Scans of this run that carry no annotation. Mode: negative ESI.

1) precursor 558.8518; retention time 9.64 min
mz;Relative
59.0167;100
141.0226;25
360.9176;25
380.8757;25
438.8378;25
440.8331;25
458.8376;25
480.7672;25
496.7950;25
496.9016;25
522.7568;25
61.9853;21
73.0317;21
142.0173;21
188.9455;21
216.9319;21
217.0955;21
255.1053;21

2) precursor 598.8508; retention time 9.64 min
mz;Relative
520.8661;100
59.0146;50
61.9875;50
141.0076;50
358.8782;50
422.8709;50
438.8084;50
440.8773;50
454.8488;50
456.8470;50
464.7960;50
478.8617;50
492.8812;50
502.8335;50
516.7753;50
544.7847;50
562.7477;50
143.0272;43

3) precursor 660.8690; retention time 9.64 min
mz;Relative
141.0109;100
500.8438;100
516.9382;100
522.8211;100
582.8054;100
440.8331;50
462.8499;50
478.8094;50
480.8195;50
516.8200;50
526.8454;50
560.7792;50
562.8043;50
564.8031;50
580.9071;50
598.7943;50
600.7147;50
624.7822;50

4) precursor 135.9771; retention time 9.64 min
mz;Relative
65.0120;100
109.9359;100
65.9969;50
77.9704;50
105.9632;50
78.9600;43
79.9584;43
80.9656;43

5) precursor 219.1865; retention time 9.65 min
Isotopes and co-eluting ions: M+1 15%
mz;Relative
154.9480;100
59.0135;67
73.0317;33
80.9137;33
136.9405;33
200.9603;33
56.0147;29
58.0341;29
61.9864;29
63.9670;29
87.0060;29
91.0566;29
97.0636;29
98.9487;29
99.9521;29
103.0569;29
111.0215;29
113.0594;29

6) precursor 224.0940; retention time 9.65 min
mz;Relative
118.0396;100
181.0575;40
195.0675;40
59.0146;20
60.0152;20
207.9852;20
219.1710;20
61.9886;17
74.9866;17
77.8711;17
79.9559;17
84.0507;17
85.0081;17
90.0403;17
96.9584;17
121.0294;17
151.9833;17
163.1135;17

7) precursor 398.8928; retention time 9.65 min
mz;Relative
59.0124;100
154.9480;40
254.8831;40
316.9986;40
339.1712;40
340.8685;40
362.8478;40
61.9919;20
141.0025;20
159.0010;20
200.0449;20
298.8728;20
314.8579;20
318.8578;20
320.8911;20
336.8691;20
380.8428;20
42.9981;17

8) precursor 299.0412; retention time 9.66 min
mz;Relative
223.0305;100
214.9124;67
59.0168;33
149.0129;33
198.9077;33
266.9564;33
282.9943;33
61.9886;29
72.9909;29
85.0314;29
110.9594;29
121.0310;29
122.9790;29
134.9873;29
157.0631;29
160.0074;29
172.9956;29
174.9753;29

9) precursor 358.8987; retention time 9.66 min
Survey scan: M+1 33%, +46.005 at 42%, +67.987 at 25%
mz;Relative
258.9240;100
59.0157;67
194.9439;67
280.9059;67
116.9216;33
214.9083;33
274.8900;33
292.8901;33
340.8556;33
60.9936;29
61.9897;29
84.0095;29
114.0703;29
127.0564;29
162.9521;29
172.0358;29
176.9251;29
192.9867;29

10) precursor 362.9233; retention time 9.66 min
mz;Relative
238.8964;100
61.9875;50
256.9041;50
80.9415;43
97.0082;43
99.0438;43
110.9757;43
121.0124;43
121.9697;43
125.0070;43
126.9059;43
156.9557;43
182.9287;43
206.9104;43
220.8866;43
280.9106;43
301.0975;43
302.8973;43

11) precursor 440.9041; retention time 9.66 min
mz;Relative
358.8835;100
280.8895;67
340.8738;67
422.8739;67
59.0135;33
258.9286;33
298.8849;33
362.8345;33
378.8462;33
380.9224;33
42.9990;29
80.9150;29
116.9672;29
198.9453;29
220.8970;29
246.0077;29
267.1516;29
270.9365;29

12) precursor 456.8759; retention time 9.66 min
mz;Relative
254.9123;100
258.8946;100
340.8816;100
358.8250;100
378.8571;100
394.8377;100
420.8621;100
73.0306;86
99.0102;86
141.0159;86
191.0316;86
197.0924;86
200.1026;86
217.0354;86
276.8928;86
280.9059;86
296.8719;86
310.8611;86

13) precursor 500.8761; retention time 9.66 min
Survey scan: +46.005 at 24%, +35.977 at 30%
mz;Relative
358.8782;100
422.8710;67
184.9853;33
340.8530;33
376.8112;33
400.8389;33
464.7931;33
59.0168;29
191.1074;29
211.1303;29
256.8704;29
275.2047;29
277.1010;29
280.9366;29
310.8685;29
318.8830;29
326.3543;29
327.1672;29

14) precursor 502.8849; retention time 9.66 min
mz;Relative
342.8667;100
402.8587;67
424.8644;67
61.9920;33
276.9372;33
277.0986;33
330.9706;33
338.8711;33
358.9421;33
360.8670;33
422.8334;33
440.8184;33
466.8069;33
467.3354;33
74.9598;29
110.0361;29
116.9231;29
141.0209;29

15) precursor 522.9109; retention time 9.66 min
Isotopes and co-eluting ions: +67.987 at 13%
mz;Relative
362.8960;100
422.8768;100
462.8651;100
59.0135;67
61.9886;67
380.8702;67
460.7844;67
141.0259;33
173.1102;33
276.9326;33
282.9872;33
340.8634;33
358.8729;33
378.8954;33
398.7989;33
402.8869;33
442.7827;33
444.8877;33

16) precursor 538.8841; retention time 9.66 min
mz;Relative
141.0143;100
358.8729;100
400.8586;100
365.1885;50
396.8368;50
420.8217;50
422.8421;50
440.8125;50
442.7886;50
460.8055;50
502.7611;50
520.7667;50
59.0135;43
131.0361;43
143.9868;43
156.9891;43
161.0186;43
192.0761;43

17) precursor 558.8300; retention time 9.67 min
mz;Relative
59.0114;100
141.0126;20
522.7923;20
458.8287;15
61.9886;10
334.8990;10
440.8420;10
480.7765;10
504.8145;10
540.7938;10
43.0018;5
338.8504;5
352.9344;5
360.9284;5
376.9012;5
378.8872;5
380.8017;5
382.9135;5

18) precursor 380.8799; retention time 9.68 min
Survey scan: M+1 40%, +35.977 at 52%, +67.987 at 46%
mz;Relative
280.8992;100
59.0125;75
318.8884;50
78.9164;25
200.9247;25
207.0199;25
238.8684;25
256.8661;25
296.8504;25
362.8510;25
42.0014;21
66.0084;21
77.0389;21
96.9530;21
98.9656;21
124.0741;21
138.9610;21
141.0177;21

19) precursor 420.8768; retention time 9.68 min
mz;Relative
342.8619;100
59.0136;67
61.9865;67
276.8838;67
278.9360;67
384.8220;67
80.9657;33
194.9284;33
256.9427;33
260.9203;33
320.8387;33
336.8387;33
338.9440;33
358.8361;33
360.8781;33
402.8423;33
42.0051;29
57.0312;29

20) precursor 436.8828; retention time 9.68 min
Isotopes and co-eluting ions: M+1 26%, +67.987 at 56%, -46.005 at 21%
mz;Relative
59.0136;100
318.8833;100
400.8365;100
61.9920;67
228.9394;67
310.9432;67
336.9005;67
418.8469;67
276.8931;33
340.8716;33
358.8760;33
374.8201;33
376.8334;33
100.9819;29
124.0083;29
125.0245;29
142.0208;29
156.9453;29

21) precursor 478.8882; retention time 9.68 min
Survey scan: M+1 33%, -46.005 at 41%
mz;Relative
380.8597;100
59.0179;67
340.8664;67
358.8973;67
396.8765;67
418.8498;67
43.0000;33
61.9887;33
141.0194;33
254.8969;33
280.9063;33
318.8833;33
336.8980;33
360.8354;33
362.8590;33
364.8560;33
378.8412;33
392.9584;33

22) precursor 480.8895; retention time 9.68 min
mz;Relative
380.8734;100
444.8467;100
320.9193;67
362.8617;67
402.8423;67
43.0000;33
59.0136;33
238.9032;33
336.9031;33
354.8594;33
356.8874;33
382.8699;33
384.8302;33
396.8485;33
398.8695;33
400.8703;33
418.7865;33
420.8712;33

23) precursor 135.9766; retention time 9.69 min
mz;Relative
80.9657;100
109.9405;50
66.0324;43
77.9667;43
79.9560;43
89.0139;43
105.9619;43
118.0367;43

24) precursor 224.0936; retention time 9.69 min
mz;Relative
59.0147;100
118.0397;60
181.0483;40
76.9649;20
168.0777;20
194.0602;20
195.0736;20
45.9937;17
61.9865;17
74.9916;17
84.0431;17
90.0351;17
91.0339;17
109.0420;17
137.0049;17
139.0041;17
149.0302;17
150.0028;17

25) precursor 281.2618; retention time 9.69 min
mz;Relative
41.9987;100

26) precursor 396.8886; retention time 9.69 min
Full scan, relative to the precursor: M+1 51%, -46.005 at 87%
mz;Relative
59.0179;100
61.9876;100
233.9249;100
254.9037;100
280.9016;100
318.8909;100
43.0019;50
194.9127;50
232.9329;50
236.9004;50
296.8577;50
300.8589;50
314.8683;50
317.8678;50
336.8593;50
342.8255;50
369.2878;50
378.8494;50

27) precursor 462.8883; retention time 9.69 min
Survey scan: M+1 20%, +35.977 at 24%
mz;Relative
362.8376;100
223.0370;50
280.9039;50
302.8659;50
324.8586;50
380.8488;50
384.8799;50
400.7803;50
444.8526;50
60.9947;43
61.9876;43
96.9571;43
141.0211;43
146.9633;43
158.8914;43
181.0199;43
209.0447;43
217.9621;43

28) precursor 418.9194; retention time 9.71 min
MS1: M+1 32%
mz;Relative
340.8636;100
318.8882;93
274.8716;36
336.8952;32
358.8731;27
61.9898;22
43.0000;17
59.0135;17
258.9129;17
194.9420;13
280.8990;13
365.2103;13
236.8894;9
254.9103;9
276.8860;9
338.8403;9
356.2159;9
382.8560;9

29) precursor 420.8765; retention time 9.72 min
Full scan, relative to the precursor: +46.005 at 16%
mz;Relative
59.0168;100
342.8724;100
384.8275;100
402.8480;100
61.9876;50
194.9402;50
302.8904;50
317.8854;50
320.8942;50
338.9182;50
339.1924;50
354.8621;50
360.8622;50
42.9991;43
60.9969;43
80.9682;43
96.9918;43
182.9270;43

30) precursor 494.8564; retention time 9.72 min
mz;Relative
336.8852;100
416.8563;100
432.8652;100
42.9991;50
59.0168;50
61.9876;50
124.0068;50
270.9229;50
388.8658;50
394.8104;50
396.8094;50
398.7938;50
430.9552;50
458.8143;50
476.8626;50
60.9925;43
118.9944;43
122.9776;43

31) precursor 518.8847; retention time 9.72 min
mz;Relative
418.8355;100
422.8716;100
358.8814;60
440.8131;60
374.8365;40
482.7543;40
59.0168;20
141.0161;20
258.9199;20
276.9423;20
293.1744;20
297.0587;20
376.8771;20
400.8676;20
402.8395;20
438.7973;20
456.8327;20
459.3231;20

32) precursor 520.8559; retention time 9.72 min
mz;Relative
420.8569;100
141.0161;67
402.8339;67
440.8161;67
442.8927;67
458.8323;67
502.8185;67
61.9876;33
265.1414;33
320.8841;33
338.8845;33
360.8488;33
376.9126;33
378.8221;33
404.8899;33
418.8039;33
424.8158;33
460.8936;33

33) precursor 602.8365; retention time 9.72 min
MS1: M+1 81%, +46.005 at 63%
mz;Relative
420.9030;100
462.8537;100
524.8322;100
566.8063;100
584.7858;100
141.0111;50
440.7689;50
458.7841;50
460.8996;50
468.8167;50
478.7640;50
484.8191;50
486.8882;50
502.7996;50
504.8120;50
516.7761;50
518.7811;50
522.7577;50

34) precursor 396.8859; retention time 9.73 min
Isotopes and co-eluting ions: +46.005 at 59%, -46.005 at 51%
mz;Relative
59.0114;100
254.9127;100
378.8576;100
236.8939;66
274.8765;66
280.9134;66
312.1637;66
318.8985;66
61.9854;34
141.0144;34
194.9383;34
232.9158;34
296.8577;34
298.8513;34
314.9283;34
320.8765;34
324.0435;34
336.8542;34

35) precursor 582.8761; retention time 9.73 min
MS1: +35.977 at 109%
mz;Relative
358.9399;100
422.8716;100
500.7849;100
502.8027;100
520.7835;100
546.8704;100
43.0000;52
59.0125;52
141.0228;52
327.1804;52
400.8338;52
418.8441;52
444.8527;52
458.7812;52
462.8748;52
464.8664;52
466.8167;52
482.7914;52

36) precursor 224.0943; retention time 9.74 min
mz;Relative
118.0412;100
181.0482;34
195.0696;28
74.9903;14
168.0885;14
61.9953;7
115.0601;7
135.0086;7
153.0611;7
167.0843;7
43.0184;6
61.0188;6
65.0041;6
66.0015;6
95.0336;6
96.9668;6
102.0224;6
112.9534;6

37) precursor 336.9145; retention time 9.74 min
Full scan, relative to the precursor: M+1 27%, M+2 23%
mz;Relative
318.8882;100
274.8739;99
43.0000;50
258.9219;39
194.9401;16
59.0168;12
236.9002;12
254.9080;12
275.8883;12
154.9516;8
172.9569;8
42.0014;4
78.9201;4
119.9743;4
153.0229;4
176.9327;4
94.0307;3
96.9751;3

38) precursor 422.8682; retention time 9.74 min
mz;Relative
59.0146;100
258.9219;67
322.9463;67
325.1877;67
339.1895;67
340.8739;67
342.8148;67
360.8405;67
243.1070;33
262.9421;33
280.9178;33
304.9211;33
316.8437;33
338.9101;33
378.8518;33
386.9280;33
80.9125;29
84.0147;29

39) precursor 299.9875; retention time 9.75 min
mz;Relative
61.9909;100
215.9066;100
224.0370;100
281.9056;100
283.9811;100
42.0096;52
59.0168;52
124.0145;52
125.0008;52
153.0403;52
214.9723;52
223.0243;52
227.9474;52
256.0963;52
44.9975;43
45.9946;43
59.9695;43
66.0130;43

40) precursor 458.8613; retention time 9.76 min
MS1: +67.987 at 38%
mz;Relative
422.8712;100
440.8275;75
340.8765;70
59.0168;63
358.8757;50
280.9014;25
61.9876;13
124.0051;13
232.9799;13
294.9091;13
316.8712;13
342.8591;13
352.9108;13
360.8485;13
362.8480;13
374.8036;13
375.8408;13
376.8714;13

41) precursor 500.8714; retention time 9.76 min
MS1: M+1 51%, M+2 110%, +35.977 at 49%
mz;Relative
358.8786;100
418.8555;100
464.8056;100
422.8685;75
42.9991;50
184.9816;50
325.1929;50
327.1827;50
336.9031;50
340.8793;50
362.8562;50
381.8723;50
420.8106;50
464.9329;50
59.0146;25
61.9898;25
130.0423;25
222.9300;25

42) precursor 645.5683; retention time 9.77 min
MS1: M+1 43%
mz;Relative
609.7906;100
61.9843;50
521.8036;50
627.5046;50
59.0179;25
141.0144;25
400.8393;25
545.8420;25
547.8105;25
565.7726;25
566.8194;25
567.7800;25
570.2607;25
583.7665;25
583.8854;25
585.7681;25
591.7490;25
600.7291;25

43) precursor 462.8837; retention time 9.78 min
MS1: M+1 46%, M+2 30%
mz;Relative
362.8428;100
60.9958;66
223.0244;66
396.8792;66
444.8436;66
59.0136;34
61.9865;34
78.9114;34
211.0284;34
280.8874;34
338.8559;34
342.8827;34
361.8718;34
380.8377;34
382.8698;34
384.8467;34
426.8891;34
207.0158;28

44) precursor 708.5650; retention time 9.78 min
mz;Relative
648.5320;100
630.7722;66
654.7309;66
672.7424;66
61.9953;34
396.8428;34
566.7592;34
584.7584;34
628.7655;34
636.7545;34
646.7760;34
651.2225;34
672.8444;34
690.7286;34
690.8578;34
483.4491;28
502.8907;28
523.3263;28

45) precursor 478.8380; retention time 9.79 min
mz;Relative
396.8653;100
442.8069;70
59.0114;35
60.9936;35
358.8867;35
380.8543;35
400.8113;35
402.8395;35
418.8499;35
424.8273;35
43.0009;18
134.9891;18
162.9810;18
280.8922;18
302.1131;18
311.1638;18
318.8307;18
336.8155;18

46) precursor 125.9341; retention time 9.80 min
mz;Relative
41.9987;100
45.9928;25
61.9909;25
63.9884;25
68.9975;25
79.9547;25
81.9512;25
95.9538;25
54.0363;21
99.9255;21

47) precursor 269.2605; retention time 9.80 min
mz;Relative
41.9987;100
43.0185;100
59.0136;100
61.9954;100
94.9803;100
96.9585;100
123.0509;100
151.0770;100
165.0706;100
225.0585;100
45.9928;86
60.9936;86
66.0119;86
67.0159;86
70.0298;86
78.9152;86
79.9560;86
80.9202;86

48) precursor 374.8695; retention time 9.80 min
mz;Relative
59.0157;100
61.9898;50
122.9761;50
232.9265;50
258.9085;50
292.8785;50
94.9693;25
118.9898;25
194.9382;25
274.8881;25
296.8892;25
338.8431;25
356.8397;25
60.0099;21
60.9947;21
68.9520;21
79.9560;21
80.9138;21

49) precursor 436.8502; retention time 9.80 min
mz;Relative
400.8225;100
318.8759;27
336.8516;27
418.8441;27
59.0125;20
340.8716;13
352.8636;13
358.8734;13
43.0009;7
124.0130;7
194.9402;7
228.9352;7
248.9616;7
274.8834;7
276.8861;7
278.9008;7
281.0853;7
310.9432;7

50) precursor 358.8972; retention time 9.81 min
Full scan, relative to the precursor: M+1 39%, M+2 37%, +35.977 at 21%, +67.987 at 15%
mz;Relative
258.9246;100
59.0126;67
280.9019;42
340.8667;33
61.9866;25
274.8837;17
299.0387;17
43.0019;8
60.0219;8
80.9152;8
141.0346;8
155.0848;8
176.8937;8
194.9443;8
214.9046;8
276.8864;8
278.8846;8
292.9076;8

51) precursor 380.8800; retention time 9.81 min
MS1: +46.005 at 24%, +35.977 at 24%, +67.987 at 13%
mz;Relative
280.9042;100
59.0136;60
318.8862;60
42.9991;40
61.9855;40
207.0120;40
283.2668;40
296.8652;40
362.8995;40
80.9152;20
124.0069;20
220.9330;20
256.8619;20
297.1510;20
314.8861;20
344.8688;20
78.9190;17
79.9548;17

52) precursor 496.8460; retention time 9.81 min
mz;Relative
396.8601;100
400.8201;60
478.8198;60
59.0115;40
362.8433;40
380.8738;40
418.8387;40
434.8443;40
460.8246;40
43.0001;20
61.9855;20
292.9316;20
314.8661;20
335.1132;20
336.8441;20
352.9193;20
378.8552;20
390.8611;20

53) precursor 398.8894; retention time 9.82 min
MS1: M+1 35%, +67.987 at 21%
mz;Relative
362.8513;100
296.8604;44
43.0001;33
59.0126;33
314.8687;33
380.8546;33
61.9899;22
320.8944;22
154.9466;11
200.0454;11
274.8697;11
280.9042;11
282.8932;11
298.8832;11
315.8694;11
318.8787;11
330.0925;11
336.8674;11

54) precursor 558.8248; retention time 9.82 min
mz;Relative
59.0136;100
522.8320;30
478.7921;15
504.8061;15
414.7962;7
440.7722;7
442.8191;7
458.8447;7
460.8940;7
462.9508;7
480.7898;7
482.8226;7
496.8244;7
513.7588;7
540.7688;7
156.0032;6
159.0067;6
176.9834;6

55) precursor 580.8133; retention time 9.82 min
mz;Relative
544.8057;100
480.8237;75
502.8441;75
325.1857;50
526.7983;50
562.7690;50
59.0158;25
125.0105;25
205.0433;25
299.0071;25
384.8802;25
418.7985;25
420.8515;25
444.8560;25
462.8299;25
498.8186;25
500.7916;25
518.7591;25

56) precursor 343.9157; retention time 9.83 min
mz;Relative
284.2679;100
258.9221;76
61.9898;50
42.0005;26
59.0114;26
170.0767;26
197.9814;26
223.9804;26
224.0835;26
70.0297;21
78.9164;21
88.0473;21
98.9488;21
116.0754;21
116.9309;21
118.9116;21
119.9744;21
123.0119;21

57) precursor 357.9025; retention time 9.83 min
mz;Relative
61.9898;100
59.0157;26
258.9176;19
339.8657;15
240.9079;8
257.9191;8
42.0042;4
45.9937;4
60.0175;4
118.9193;4
182.0443;4
184.0463;4
189.9341;4
274.8811;4
279.9156;4
295.9190;4
298.0404;4
43.0000;3

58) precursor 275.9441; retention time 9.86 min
mz;Relative
61.9875;100
257.9254;48
42.0050;19
113.9742;19
114.1183;19
116.1267;19
115.9450;10
116.9277;10
117.0705;10
117.9221;10
179.9530;10
214.9206;10
45.9936;8
59.0167;8
64.0693;8
78.9200;8
79.9559;8
85.9983;8

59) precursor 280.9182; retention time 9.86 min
mz;Relative
41.9986;100

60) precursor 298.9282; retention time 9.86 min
mz;Relative
280.9059;100
223.0283;45
214.9144;21
96.9625;14
124.0066;14
149.0094;14
282.9942;14
43.0018;7
59.0146;7
61.9897;7
91.0177;7
119.0326;7
122.9806;7
124.9787;7
150.9818;7
168.0119;7
198.8779;7
232.9219;7

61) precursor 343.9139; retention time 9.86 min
mz;Relative
258.9240;100
284.2722;67
59.0135;33
61.9908;33
187.0456;33
238.0196;33
42.0014;29
66.0118;29
80.9643;29
116.0010;29
130.0903;29
135.9425;29
137.0688;29
144.0627;29
158.0456;29
165.0504;29
166.0811;29
175.0236;29

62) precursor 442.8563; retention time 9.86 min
mz;Relative
59.0146;100
61.9886;67
362.8639;67
380.8620;67
406.8569;67
424.8586;67
146.9614;33
269.0822;33
282.9067;33
300.9731;33
341.8578;33
342.8615;33
360.8562;33
364.8502;33
42.0023;29
85.0405;29
99.0060;29
161.0079;29

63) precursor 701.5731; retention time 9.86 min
mz;Relative
641.5715;100
626.2759;34
647.7371;34
665.7216;34
541.7909;17
641.8313;17
665.3301;17
683.7025;17
45.0040;15
61.9886;15
102.9528;15
143.9885;15
281.1438;15
390.0993;15
433.9587;15
440.8744;15
489.2812;15
502.8145;15

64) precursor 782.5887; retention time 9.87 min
mz;Relative
61.9887;100
764.7037;52
704.7782;41
722.7277;41
746.7247;41
666.7121;26
682.7514;26
702.6868;26
704.5469;26
716.7257;26
728.7888;26
43.0018;15
143.9919;15
606.7852;15
619.8044;15
622.7432;15
646.8327;15
647.7731;15

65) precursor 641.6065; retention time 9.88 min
mz;Relative
605.7541;100
59.0146;74
522.8021;74
587.8204;58
61.9887;37
311.1610;37
507.8217;37
523.8211;37
545.7957;37
561.8115;37
563.7918;37
596.2524;37
596.7570;37
623.8133;37
124.0051;21
141.0059;21
279.0766;21
369.2226;21

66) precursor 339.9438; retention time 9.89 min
mz;Relative
61.9875;100
257.9209;9
59.0124;8
303.9424;8
279.9010;6
43.0036;4
62.9873;4
124.0034;4
172.9567;4
248.9723;4
277.8757;4
278.1826;4

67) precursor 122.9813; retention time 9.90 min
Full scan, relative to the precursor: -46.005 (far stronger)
mz;Relative
79.9571;100
59.9858;9
94.9842;9
64.9723;4
93.0290;4
42.0050;4
43.0009;4
51.0067;4
63.9613;4
80.9643;4
90.0136;4
109.0154;4

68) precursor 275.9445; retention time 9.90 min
mz;Relative
61.9897;100
257.9209;56
41.9977;45
79.9558;18
214.9185;18
239.9139;9
59.0124;8
62.8970;8
65.0108;8
78.9750;8
83.0539;8
114.0312;8
119.9804;8
145.0443;8
147.0210;8
149.0369;8
154.9514;8
163.0453;8

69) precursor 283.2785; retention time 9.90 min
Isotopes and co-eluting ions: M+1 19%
mz;Relative
59.0156;100
265.2507;100
41.9995;50
61.9897;50
83.0462;50
141.0893;50
146.9904;50
221.1706;50
222.9779;50
42.9990;43
44.0019;43
57.0597;43
73.0293;43
78.9200;43
84.0185;43
85.0314;43
99.0885;43
100.0785;43

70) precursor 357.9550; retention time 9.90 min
mz;Relative
61.9897;100
258.9262;47
59.0146;10
257.9232;10
339.8858;10
45.9927;5
139.0072;5
274.8946;5
279.8963;5
313.1670;5
331.0012;5
43.0064;4
60.0163;4
74.9902;4
91.0217;4
96.0362;4
102.0252;4
109.0624;4

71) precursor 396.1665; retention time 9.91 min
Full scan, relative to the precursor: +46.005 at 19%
mz;Relative
311.1633;100
61.9886;67
122.9728;67
319.8774;67
259.9176;33
276.8553;33
279.9010;33
312.1556;33
359.8531;33
43.0018;29
68.0204;29
96.9611;29
99.0172;29
113.0564;29
145.0596;29
155.0354;29
173.9043;29
178.1946;29

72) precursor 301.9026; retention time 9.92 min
mz;Relative
61.9864;100
78.9175;40
59.0146;15
283.9643;10
42.9981;8
66.0095;8
198.9512;8
242.2224;8
42.0023;5
45.9946;5
60.0163;5
124.0003;5
126.9059;5
221.8986;5
224.1483;5
248.9746;5
255.9545;5
258.0180;5

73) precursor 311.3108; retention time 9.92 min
mz;Relative
183.0085;100
59.0146;25
184.0232;25
79.9533;17
170.0050;17
188.9339;17
216.0118;17
274.8853;17
80.9162;8
112.0069;8
119.0479;8
183.1188;8
197.0332;8
226.0670;8
232.9155;8
281.1108;8
42.9990;7
61.9931;7

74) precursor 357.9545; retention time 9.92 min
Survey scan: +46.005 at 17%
mz;Relative
61.9886;100
258.9262;10
59.0157;7
311.1733;7
257.9255;5
339.8911;5

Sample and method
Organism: Haliotis discus hannai
Acquired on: ABI Sciex 5600 TripleTOF
Method: negative ion mode, HILIC
Acclimation: 30 °C for 62 days
Treatment: 31 °C acute heat for 3 hours
Material: hepatopancreas
This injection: chromatography: HILIC; Acquity UPLC BEH Amide (100 x 2.1mm, 1.7µm); heat exposure: group H exposure to 31°C for 3hours
Project: Metabolomics Adaptation of Juvenile Pacific Abalone Haliotis discus hannai to Heat Stress
